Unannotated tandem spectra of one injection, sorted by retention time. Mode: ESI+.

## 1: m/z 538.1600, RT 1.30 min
{"peaks": [[301.0586, 100], [149.0447, 100], [299.0614, 90], [283.0480, 59], [281.0508, 50], [346.9737, 45], [300.0619, 39], [417.0344, 33], [167.0553, 27], [151.0414, 27], [282.0510, 20], [344.9755, 20], [361.0252, 16], [150.0437, 14], [221.0841, 13], [345.9761, 12], [328.9626, 10], [223.0653, 10], [225.0441, 10], [169.0518, 9], [359.0282, 8], [239.0944, 8], [343.0159, 8], [341.0157, 5], [227.0397, 5], [416.0372, 5], [415.0352, 5], [360.0270, 4]]}

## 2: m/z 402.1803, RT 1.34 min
{"peaks": [[385.2451, 100], [384.4169, 35], [367.3127, 12], [357.3356, 12], [339.2691, 11], [325.1602, 7], [359.0389, 6], [350.3345, 4], [297.2864, 4], [269.1606, 4], [341.6639, 4], [366.4064, 4], [329.1456, 3], [344.0941, 3], [321.1317, 3], [169.1453, 3], [211.1031, 3], [289.2744, 2], [267.2682, 2], [197.2096, 2], [213.2686, 2], [256.2807, 2], [244.1962, 2], [273.1050, 2], [254.2851, 2], [369.2858, 2], [207.1667, 2], [193.0679, 2]]}

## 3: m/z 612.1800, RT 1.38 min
{"peaks": [[357.0673, 100], [355.0696, 59], [356.0702, 36], [221.0840, 29], [285.0095, 24], [149.0448, 22], [239.0947, 19], [299.0616, 18], [287.0065, 17], [301.0588, 16], [223.0806, 12], [402.9828, 12], [417.0345, 11], [281.0511, 11], [286.0096, 9], [420.9922, 8], [300.0616, 8], [283.0490, 7], [167.0551, 7], [241.0914, 7], [222.0844, 7], [151.0416, 6], [282.0509, 5], [240.0953, 4], [346.9744, 4], [491.0549, 3], [415.0356, 3], [225.0419, 3]]}

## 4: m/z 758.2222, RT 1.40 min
{"peaks": [[299.0614, 100], [359.0281, 69], [149.0447, 60], [281.0510, 52], [415.0359, 48], [355.0695, 41], [221.0839, 36], [341.0173, 34], [225.0426, 31], [239.0945, 25], [344.9755, 18], [167.0550, 17], [285.0096, 14], [429.0881, 13], [475.0020, 6], [326.9651, 4], [503.1089, 4], [223.0632, 4], [147.0654, 3], [400.9848, 3], [295.0973, 3], [418.9951, 3], [350.2227, 2], [154.1880, 2], [429.7350, 2], [261.2324, 2], [511.8954, 2], [250.9472, 2]]}

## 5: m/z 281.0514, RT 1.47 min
{"peaks": [[281.0505, 100], [263.1268, 3], [265.0190, 3], [254.9409, 2], [193.1205, 2], [123.0800, 2], [235.1319, 2], [236.9467, 2], [263.1618, 2], [212.9357, 1], [245.1515, 1], [109.1011, 1], [109.0645, 1], [153.0895, 1], [235.1676, 1], [221.1166, 1], [151.0742, 1], [121.1008, 1], [223.0989, 1], [237.1092, 1], [175.1120, 1], [193.0835, 1], [237.1390, 1], [228.1912, 1], [245.1156, 1], [116.9960, 1], [165.1957, 1]]}

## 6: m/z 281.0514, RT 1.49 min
{"peaks": [[263.2216, 100], [221.1842, 21], [235.1981, 18], [245.2416, 17], [239.9323, 16], [223.1674, 14], [169.0671, 11], [237.1860, 9], [137.1413, 9], [217.1583, 9], [264.1817, 8], [193.1078, 8], [203.2429, 6], [123.0797, 5], [191.1311, 4], [143.1400, 3], [151.1534, 3], [209.1145, 3], [238.2714, 3], [224.1853, 3], [260.1657, 3], [225.2484, 3], [205.2001, 3], [139.0525, 3], [153.1031, 3], [227.2805, 3], [253.2032, 2], [265.9845, 2]]}

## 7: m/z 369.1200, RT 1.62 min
{"peaks": [[149.0446, 100], [299.0613, 59], [281.0507, 31], [167.0552, 30], [327.0774, 26], [369.1233, 22], [225.0422, 6], [147.0651, 5], [209.0780, 3], [128.9524, 1], [295.8773, 1], [143.1867, 1], [237.1091, 1], [98.1145, 1], [123.0424, 1]]}

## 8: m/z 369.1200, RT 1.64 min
{"peaks": [[281.0677, 100], [147.0641, 15], [351.2145, 13], [327.1440, 11], [309.1941, 4], [299.0790, 4], [323.2174, 3], [325.2350, 3], [333.2926, 3], [281.9765, 3], [352.2758, 2], [267.2427, 2], [311.2719, 2], [209.1256, 2], [307.2486, 2], [283.2534, 2], [328.0271, 1], [207.1000, 1], [223.1668, 1], [153.1223, 1], [237.2560, 1], [287.3459, 1], [148.9312, 1]]}

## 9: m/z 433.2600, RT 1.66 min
{"peaks": [[98.9843, 100], [210.9498, 35], [208.9529, 28], [320.9191, 6], [322.9161, 6], [363.0232, 3], [345.0137, 2], [212.9475, 2], [127.8467, 1], [267.7987, 1], [152.1940, 1], [323.8334, 1], [131.0280, 1], [121.9143, 1], [111.0222, 1], [106.8862, 1]]}

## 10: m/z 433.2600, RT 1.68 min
{"peaks": [[320.8932, 100], [322.9927, 62], [415.1602, 19], [318.9904, 15], [416.2911, 13], [210.9650, 10], [208.9132, 8], [323.9685, 7], [345.1117, 6], [322.0931, 5], [373.0291, 5], [389.0896, 4], [397.1625, 4], [375.3020, 3], [289.2219, 3], [320.0461, 3], [390.2073, 3], [141.1687, 3], [371.0843, 3], [344.2627, 2], [388.4065, 2], [403.1624, 2], [196.9676, 2], [359.1892, 2], [335.1158, 2], [343.0196, 2], [362.0190, 1], [357.2330, 1]]}

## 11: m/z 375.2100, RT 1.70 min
{"peaks": [[357.2674, 100], [359.1494, 37], [358.2032, 35], [315.0708, 23], [339.2909, 21], [330.2391, 20], [317.3199, 18], [333.1630, 14], [264.9832, 12], [340.2050, 11], [311.3759, 10], [265.8724, 9], [277.1804, 9], [316.1082, 9], [259.2461, 8], [331.2477, 8], [209.1982, 8], [285.1936, 7], [113.0294, 7], [283.1320, 6], [95.0925, 6], [271.0259, 6], [235.2046, 6], [299.3718, 6], [279.1468, 6], [298.2906, 6], [262.9118, 5], [301.2396, 5]]}

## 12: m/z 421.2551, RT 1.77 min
{"peaks": [[403.3462, 100], [361.0055, 25], [377.3408, 22], [375.3204, 21], [376.4317, 21], [385.3456, 20], [404.1375, 17], [370.4196, 15], [333.4004, 11], [362.0528, 11], [287.2191, 10], [358.3523, 10], [405.1075, 9], [302.1856, 9], [359.1452, 8], [364.1570, 8], [379.3218, 7], [309.1891, 6], [413.8839, 6], [276.1620, 6], [336.1914, 6], [340.9874, 5], [367.4056, 5], [363.1255, 5], [289.1745, 5], [386.2100, 5], [197.1882, 5], [402.4382, 5]]}

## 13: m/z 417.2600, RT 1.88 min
{"peaks": [[399.1900, 100], [400.1844, 57], [357.1791, 49], [373.1509, 24], [382.2300, 20], [373.9770, 14], [377.3688, 14], [256.1103, 13], [355.1194, 11], [343.1763, 10], [359.1522, 10], [303.1634, 10], [330.2554, 9], [339.1812, 8], [169.0514, 8], [387.0155, 8], [345.2035, 7], [358.1506, 7], [209.0626, 7], [301.0010, 7], [383.2335, 7], [374.8853, 7], [341.2765, 6], [362.0653, 6], [390.7440, 6], [137.0728, 6], [401.2533, 6], [335.0604, 5]]}

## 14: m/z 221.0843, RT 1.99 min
{"peaks": [[203.0923, 100], [193.0579, 19], [175.0419, 19], [180.0868, 8], [204.0343, 8], [149.1006, 7], [179.2294, 6], [125.1196, 6], [119.0907, 3], [145.0607, 3], [161.9455, 3], [93.0424, 3], [137.0036, 2], [121.0351, 2], [159.1199, 2]]}

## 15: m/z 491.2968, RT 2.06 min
{"peaks": [[473.3409, 100], [403.1776, 43], [431.2553, 33], [474.2979, 30], [447.1488, 21], [344.9615, 20], [391.2036, 18], [433.3023, 15], [455.2910, 13], [412.9656, 13], [419.3203, 13], [253.2665, 12], [327.3040, 11], [341.1613, 11], [241.2467, 10], [393.3770, 10], [435.1546, 10], [475.0984, 9], [440.4438, 8], [456.3196, 8], [318.0478, 8], [311.0476, 7], [123.0840, 7], [389.3245, 7], [408.3320, 7], [333.2891, 7], [446.3621, 7], [437.3625, 6]]}

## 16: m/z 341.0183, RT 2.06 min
{"peaks": [[341.0172, 100], [324.9864, 70], [209.0782, 31], [183.0626, 16], [181.0836, 8], [111.0437, 6], [129.0549, 4], [106.8794, 4], [109.1011, 4], [248.9834, 4], [210.1022, 3], [100.8916, 3]]}

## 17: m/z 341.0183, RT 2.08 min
{"peaks": [[323.2446, 100], [281.1891, 43], [283.2457, 17], [209.1778, 14], [325.0681, 13], [122.9779, 10], [181.1899, 10], [183.0882, 8], [154.9339, 7], [153.1621, 7], [205.1299, 7], [333.0372, 7], [265.2458, 6], [109.1166, 6], [185.1283, 6], [237.2016, 5], [309.1810, 5], [125.1256, 5], [297.1621, 5], [137.0695, 5], [298.0714, 5], [121.1387, 5], [311.2725, 5], [251.1862, 5], [299.2099, 5], [277.2866, 4], [304.3015, 4], [215.2672, 4]]}

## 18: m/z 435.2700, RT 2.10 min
{"peaks": [[322.9307, 100], [417.2722, 49], [324.9829, 40], [321.0116, 29], [435.2643, 27], [418.1741, 24], [375.2130, 17], [391.2897, 14], [210.9858, 12], [324.1371, 8], [377.2993, 7], [123.1309, 7], [347.2740, 6], [400.2674, 5], [109.1101, 5], [393.9438, 5], [315.2271, 3], [345.2528, 3], [208.9548, 3], [341.9412, 3], [376.0847, 3], [179.1120, 3], [372.8560, 3], [193.0622, 3], [333.0919, 3], [287.2013, 3], [337.0990, 3], [318.2874, 3]]}

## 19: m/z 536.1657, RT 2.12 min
{"peaks": [[299.0615, 100], [281.0509, 58], [149.0448, 49], [415.0361, 46], [344.9760, 20], [359.0282, 16], [167.0553, 14], [221.0840, 10], [223.0633, 9], [341.0174, 9], [239.0946, 6], [326.9655, 4], [225.0426, 4], [503.1074, 3], [147.0654, 3], [355.0705, 2], [297.0819, 2]]}

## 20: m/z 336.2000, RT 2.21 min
{"peaks": [[319.3255, 100], [318.3630, 91], [292.1359, 21], [251.1094, 16], [274.2817, 10], [242.9891, 10], [285.0391, 9], [300.2571, 8], [277.0538, 8], [123.1632, 8], [237.3011, 8], [291.1816, 7], [290.1812, 6], [213.2504, 6], [292.9868, 6], [320.7152, 5], [147.1094, 5], [159.1616, 5], [99.0355, 5], [269.2636, 5], [276.2650, 5], [261.2218, 4], [273.1827, 4], [187.2343, 4], [219.1506, 3], [143.1660, 3], [202.1982, 3], [193.1636, 3]]}

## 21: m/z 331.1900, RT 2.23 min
{"peaks": [[313.1653, 100], [252.9278, 73], [314.2249, 42], [287.2393, 28], [255.0585, 25], [285.1523, 25], [137.1808, 20], [271.1635, 20], [251.9167, 17], [314.8920, 16], [303.2169, 13], [283.0931, 13], [273.1221, 12], [257.1688, 10], [239.1372, 9], [269.1161, 9], [183.0625, 8], [155.0510, 7], [197.0989, 7], [111.0861, 7], [189.0199, 7], [296.2146, 6], [232.2769, 6], [289.3445, 6], [267.1606, 6], [245.0594, 5], [210.0980, 5], [165.0990, 5]]}

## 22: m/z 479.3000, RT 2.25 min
{"peaks": [[462.2247, 100], [461.2187, 74], [419.2204, 28], [421.2211, 24], [443.3019, 16], [349.2696, 14], [435.4153, 10], [372.1805, 9], [436.1403, 9], [459.8695, 9], [193.1396, 8], [467.7886, 8], [416.4399, 7], [420.0591, 7], [311.1577, 7], [315.1820, 7], [444.4177, 7], [363.1277, 6], [306.9103, 6], [389.3996, 6], [433.3035, 6], [425.2910, 6], [155.0724, 5], [249.2425, 5], [417.1820, 5], [277.0920, 5], [370.2781, 5], [381.1128, 5]]}

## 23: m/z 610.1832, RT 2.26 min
{"peaks": [[355.0695, 100], [285.0093, 28], [221.0840, 25], [299.0615, 21], [239.0946, 16], [149.0447, 16], [281.0509, 13], [400.9843, 11], [415.0361, 10], [418.9948, 8], [167.0553, 5], [344.9760, 5], [266.9986, 3], [225.0426, 3], [489.0545, 2], [373.0803, 2], [359.0283, 1], [371.0991, 1]]}

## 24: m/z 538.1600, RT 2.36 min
{"peaks": [[301.0584, 100], [149.0447, 87], [299.0616, 73], [283.0481, 48], [281.0510, 44], [346.9738, 37], [300.0619, 33], [417.0341, 29], [151.0414, 25], [167.0554, 24], [282.0516, 18], [361.0259, 18], [344.9754, 14], [221.0840, 11], [150.0437, 11], [345.9758, 9], [223.0646, 8], [343.0155, 8], [328.9636, 7], [225.0434, 7], [169.0516, 6], [360.0299, 6], [359.0296, 6], [416.0367, 6], [239.0941, 5], [147.0648, 4], [357.0659, 4], [241.0902, 3]]}

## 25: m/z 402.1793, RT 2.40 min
{"peaks": [[385.2402, 100], [384.3792, 20], [367.2318, 15], [357.2302, 13], [305.0221, 7], [345.9622, 7], [366.4456, 7], [325.2043, 6], [349.2569, 5], [365.4037, 5], [339.2747, 4], [369.0678, 4], [202.1213, 4], [386.0161, 4], [329.9708, 4], [322.9419, 3], [295.1779, 2], [277.3204, 2], [262.9392, 2], [296.9290, 2], [368.2158, 2], [229.0742, 2], [240.1859, 2], [324.1220, 2], [230.2783, 2], [281.3176, 2], [321.2684, 1], [338.1952, 1]]}

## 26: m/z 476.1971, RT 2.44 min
{"peaks": [[221.0836, 100], [225.0426, 82], [149.0446, 67], [295.1029, 53], [239.0940, 52], [299.0616, 44], [281.0509, 30], [133.0859, 29], [369.1221, 21], [167.0558, 18], [177.1128, 8], [113.0594, 7], [155.9843, 6], [100.8798, 6], [206.7822, 6], [217.0939, 5], [106.0908, 5], [172.9487, 5]]}

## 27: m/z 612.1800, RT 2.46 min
{"peaks": [[357.0671, 100], [355.0695, 59], [356.0702, 36], [221.0839, 28], [149.0447, 24], [285.0093, 23], [299.0615, 21], [239.0944, 18], [287.0064, 17], [301.0583, 15], [223.0808, 14], [417.0345, 14], [402.9827, 12], [281.0514, 11], [286.0092, 9], [420.9924, 9], [241.0908, 9], [283.0483, 9], [300.0613, 7], [151.0412, 6], [222.0851, 6], [167.0555, 5], [240.0952, 5], [346.9739, 4], [415.0349, 4], [266.9982, 4], [282.0526, 4], [344.9739, 4]]}

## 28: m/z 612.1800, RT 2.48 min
{"peaks": [[357.0638, 100], [355.0604, 58], [356.0690, 37], [579.1945, 9], [373.1353, 5], [595.1877, 5], [281.0706, 4], [594.1149, 3], [283.0180, 3], [371.1652, 3], [221.1378, 2], [358.0240, 2], [417.1459, 2], [372.1878, 2], [491.2808, 2], [223.0688, 2], [266.9887, 1], [269.0323, 1], [282.0991, 1], [559.1130, 1], [514.6951, 1]]}

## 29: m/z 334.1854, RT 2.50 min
{"peaks": [[317.2314, 100], [316.2710, 59], [171.1599, 30], [167.0493, 29], [169.1146, 28], [299.1313, 23], [109.1234, 22], [115.1209, 19], [289.3142, 16], [187.1004, 16], [123.1528, 14], [271.2433, 14], [262.0002, 12], [241.1924, 11], [244.0328, 10], [257.2603, 9], [247.2136, 9], [111.1168, 9], [267.2884, 7], [131.1364, 6], [260.2959, 5], [141.1505, 5], [230.2488, 5], [290.1754, 5], [276.2726, 5], [173.1652, 4], [243.1540, 4], [245.2746, 4]]}

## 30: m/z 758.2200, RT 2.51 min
{"peaks": [[299.0611, 100], [359.0277, 71], [149.0445, 68], [281.0506, 53], [415.0356, 42], [341.0170, 38], [221.0834, 37], [355.0692, 33], [225.0421, 31], [344.9754, 26], [239.0943, 24], [167.0551, 23], [285.0088, 22], [429.0881, 10], [326.9651, 7], [223.0622, 5], [475.0028, 4], [400.9838, 4], [266.9994, 3], [147.0654, 3], [418.9911, 3], [227.0206, 2], [716.9868, 2], [295.1025, 2], [283.0321, 2], [350.2044, 2], [106.8883, 2], [120.0955, 2]]}

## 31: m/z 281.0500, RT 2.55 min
{"peaks": [[263.1124, 100], [235.1826, 24], [245.2539, 12], [221.2046, 8], [193.1107, 7], [223.1089, 7], [264.0470, 6], [217.2282, 4], [239.1433, 4], [123.1191, 4], [237.1313, 4], [169.0773, 4], [207.1849, 4], [136.9850, 3], [253.2216, 3], [161.0840, 3], [199.1735, 3], [252.1885, 3], [170.8680, 3], [181.1565, 3], [251.0555, 3], [179.1252, 2], [249.2551, 2], [128.1607, 2], [155.0261, 2], [189.1232, 2], [133.0259, 2], [246.1167, 2]]}

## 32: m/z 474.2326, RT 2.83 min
{"peaks": [[260.0865, 100], [216.1066, 96], [457.2891, 36], [465.7642, 22], [456.3206, 21], [411.2787, 15], [429.2776, 12], [298.1904, 9], [439.2260, 9], [342.2691, 8], [123.0706, 7], [393.2455, 4], [417.2574, 4], [455.3035, 4], [220.0344, 3], [418.2438, 3], [255.1861, 3], [159.0416, 3], [242.1364, 3], [299.1422, 3], [428.3988, 3], [176.0010, 2], [286.1165, 2], [442.3145, 2], [369.2462, 2], [274.1905, 2], [410.3175, 2], [397.3461, 2]]}

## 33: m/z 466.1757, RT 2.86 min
{"peaks": [[410.1205, 100], [179.0465, 71], [466.1815, 46], [409.1174, 32], [393.0859, 30], [180.0499, 23], [133.0858, 15], [161.0359, 12], [403.3196, 10], [97.0649, 9], [353.0529, 7], [337.0203, 7], [99.0436, 7], [232.0807, 4], [177.1125, 4], [106.8883, 4], [341.2802, 4], [104.1073, 4], [115.0750, 4], [227.0098, 4], [93.0292, 4], [239.1651, 3], [113.0601, 3], [123.0801, 3], [231.0768, 3], [388.1367, 3], [109.1012, 3], [155.0712, 3]]}

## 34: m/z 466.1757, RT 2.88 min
{"peaks": [[449.2122, 100], [457.1427, 21], [409.1785, 20], [448.4107, 12], [410.2239, 9], [457.8499, 6], [447.4317, 3], [450.0843, 2], [421.2863, 1], [434.3469, 1], [431.3488, 1], [403.3224, 1]]}

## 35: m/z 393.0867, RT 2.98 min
{"peaks": [[337.0414, 100], [375.2528, 83], [384.4006, 51], [374.2839, 16], [376.2978, 15], [357.3041, 10], [361.3051, 10], [347.3194, 10], [267.1463, 6], [335.2316, 5], [358.2347, 5], [305.1006, 4], [333.2951, 4], [239.2256, 4], [351.2308, 4], [339.2549, 3], [349.3900, 3], [365.2558, 3], [157.1605, 3], [123.0355, 2], [199.2097, 2], [231.1415, 2], [337.8765, 2], [165.0938, 2], [319.2398, 2], [125.1526, 2], [155.0968, 2], [329.3820, 2]]}

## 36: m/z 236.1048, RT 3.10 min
{"peaks": [[219.1429, 100], [218.1623, 24], [178.1393, 6], [154.0854, 5], [176.1898, 4], [192.2433, 4], [177.1878, 3], [190.1750, 3], [201.2191, 3], [193.2156, 3], [194.2504, 2], [165.1521, 2], [208.2482, 2], [114.0487, 1], [149.1012, 1], [152.1705, 1]]}

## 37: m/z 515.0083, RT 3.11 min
{"peaks": [[186.9953, 100], [268.9985, 60], [104.9924, 36]]}

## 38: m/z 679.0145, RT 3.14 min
{"peaks": [[186.9952, 100], [268.9984, 75], [104.9924, 37]]}

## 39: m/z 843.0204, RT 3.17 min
{"peaks": [[679.0699, 100], [761.0048, 39], [515.0314, 21], [597.0083, 5], [677.7825, 3], [680.0326, 2], [433.1349, 1]]}

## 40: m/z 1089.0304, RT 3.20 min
{"peaks": [[925.1771, 100], [1007.1941, 65], [843.2520, 35], [1048.0472, 15], [1071.4359, 14], [1057.6926, 10], [1072.0924, 10], [1028.8887, 9], [515.2108, 9], [1004.9991, 9], [1005.8845, 7], [900.8223, 7], [986.5590, 7], [918.5295, 7], [923.5797, 6], [761.1467, 6], [1060.2297, 5], [703.4043, 5], [657.4798, 5], [901.9010, 5], [626.5002, 4], [841.8571, 4], [961.7104, 4], [608.8549, 4], [1031.0911, 4], [566.4325, 4], [910.5667, 4], [411.3422, 4]]}

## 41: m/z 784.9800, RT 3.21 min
{"peaks": [[292.9594, 100], [128.9534, 29], [374.9626, 18], [133.0859, 10], [375.0397, 7], [456.9650, 6], [268.9984, 5], [177.1117, 2], [293.0312, 2]]}

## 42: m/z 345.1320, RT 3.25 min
{"peaks": [[345.1272, 100], [271.0951, 44], [197.0779, 28], [123.0415, 25], [213.0520, 22], [137.0570, 21], [104.9923, 19], [262.9811, 12], [213.1093, 11], [128.9533, 10], [255.1194, 7], [139.0728, 6], [183.0624, 5], [195.0987, 4], [271.1497, 4], [199.0357, 4], [179.0676, 4], [180.9548, 4], [164.9194, 4], [181.0835, 3], [191.0407, 3], [153.0877, 3], [155.0683, 3], [199.0564, 2], [285.1664, 2], [180.8937, 2], [197.0573, 2], [204.9128, 2]]}

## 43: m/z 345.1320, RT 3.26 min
{"peaks": [[271.0901, 100], [213.0396, 39], [328.2973, 22], [197.1085, 18], [263.0484, 10], [137.0479, 10], [255.0915, 9], [285.1618, 8], [211.1281, 8], [199.0618, 8], [327.2257, 7], [123.0834, 6], [153.1282, 5], [179.0456, 5], [180.9666, 4], [227.1232, 4], [195.0755, 4], [287.1367, 3], [139.0529, 3], [313.1735, 3], [155.1469, 3], [193.1289, 2], [315.1633, 2], [271.9089, 2], [299.2064, 2], [329.1853, 2], [177.1520, 2], [183.0983, 2]]}

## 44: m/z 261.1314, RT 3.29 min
{"peaks": [[243.2672, 100], [244.1644, 54], [229.1090, 33], [226.1590, 24], [212.0741, 21], [217.1661, 20], [198.1654, 16], [233.1791, 14], [205.1642, 13], [177.0986, 12], [187.0660, 12], [166.0555, 11], [203.1720, 11], [132.1393, 10], [225.1641, 10], [151.1145, 10], [170.0866, 10], [164.9704, 8], [179.0580, 8], [99.0064, 8], [184.1714, 8], [245.0211, 7], [189.0672, 7], [175.0906, 5], [172.1262, 5], [201.1006, 5], [227.1216, 5], [140.1128, 5]]}

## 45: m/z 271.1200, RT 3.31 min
{"peaks": [[128.9534, 100], [197.0782, 39], [140.1433, 22], [123.0415, 12], [213.0218, 9], [137.0577, 5], [123.1167, 4], [136.0623, 4], [183.0624, 4], [125.0209, 3], [106.8876, 3], [164.9199, 2], [198.1141, 2], [160.0871, 2], [203.7583, 2], [140.9469, 2]]}

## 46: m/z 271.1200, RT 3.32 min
{"peaks": [[197.0757, 100], [253.1365, 65], [137.1243, 49], [239.1732, 26], [225.1544, 20], [140.0808, 14], [123.0033, 14], [235.1430, 12], [254.1618, 11], [195.1736, 11], [179.1164, 10], [183.0814, 10], [210.9118, 10], [125.1208, 7], [198.1043, 6], [169.1559, 6], [153.0684, 6], [226.1498, 5], [83.0952, 5], [132.9942, 4], [213.1303, 4], [188.9708, 4], [141.9589, 4], [137.9787, 4], [228.1385, 3], [113.0075, 3], [139.0410, 3], [81.0906, 3]]}

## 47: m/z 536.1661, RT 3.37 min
{"peaks": [[299.0616, 100], [281.0510, 59], [149.0448, 50], [415.0362, 46], [344.9760, 20], [359.0284, 16], [167.0553, 15], [223.0633, 10], [221.0839, 10], [341.0176, 8], [239.0945, 7], [326.9651, 5], [225.0427, 3], [503.1064, 3], [355.0698, 3], [147.0658, 2], [297.0829, 2], [283.0299, 1]]}

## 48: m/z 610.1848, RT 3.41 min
{"peaks": [[355.0694, 100], [285.0093, 27], [221.0838, 24], [299.0614, 22], [239.0944, 16], [149.0447, 16], [281.0507, 13], [400.9842, 11], [415.0359, 10], [418.9949, 7], [167.0553, 5], [344.9757, 5], [266.9982, 3], [225.0425, 3], [489.0550, 2], [373.0797, 2], [359.0292, 1]]}

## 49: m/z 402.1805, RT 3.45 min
{"peaks": [[384.9918, 100], [128.9532, 23], [202.1067, 20], [384.0070, 16], [156.9480, 12], [214.0063, 8], [383.3332, 6], [164.9207, 5], [384.3336, 5], [129.8464, 4], [328.2466, 4], [299.0629, 4], [213.0236, 4], [333.7789, 3], [155.1064, 3], [155.1565, 3]]}

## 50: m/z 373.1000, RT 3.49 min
{"peaks": [[287.0063, 100], [357.0671, 82], [285.0092, 23], [286.0096, 16], [268.9951, 13], [301.0588, 7], [149.0447, 4], [151.0414, 4], [283.0482, 4], [341.0356, 4], [266.9987, 3], [270.9754, 3], [128.9531, 2], [356.0694, 2], [299.0611, 2], [267.9989, 2], [152.9948, 2], [191.0418, 1], [156.9482, 1], [164.9230, 1], [120.0054, 1], [248.9886, 1]]}

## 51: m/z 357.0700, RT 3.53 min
{"peaks": [[357.0672, 100], [287.0065, 71], [286.0096, 42], [285.0095, 30], [268.9958, 10], [267.9987, 5], [266.9989, 3], [341.0358, 3], [270.9752, 2], [91.0574, 2], [269.9778, 1], [340.0386, 1], [164.9204, 1]]}

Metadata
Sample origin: Homo sapiens
Acquired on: LTQ Orbitrap Velos
Preparation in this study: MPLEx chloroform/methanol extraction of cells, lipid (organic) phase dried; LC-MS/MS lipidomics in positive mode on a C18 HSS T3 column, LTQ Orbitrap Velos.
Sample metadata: treatment: mock infection (control); time: 36 h; method: lipidomics LC-MS/MS, HSST3 column, positive mode; material: primary lung fibroblasts
Data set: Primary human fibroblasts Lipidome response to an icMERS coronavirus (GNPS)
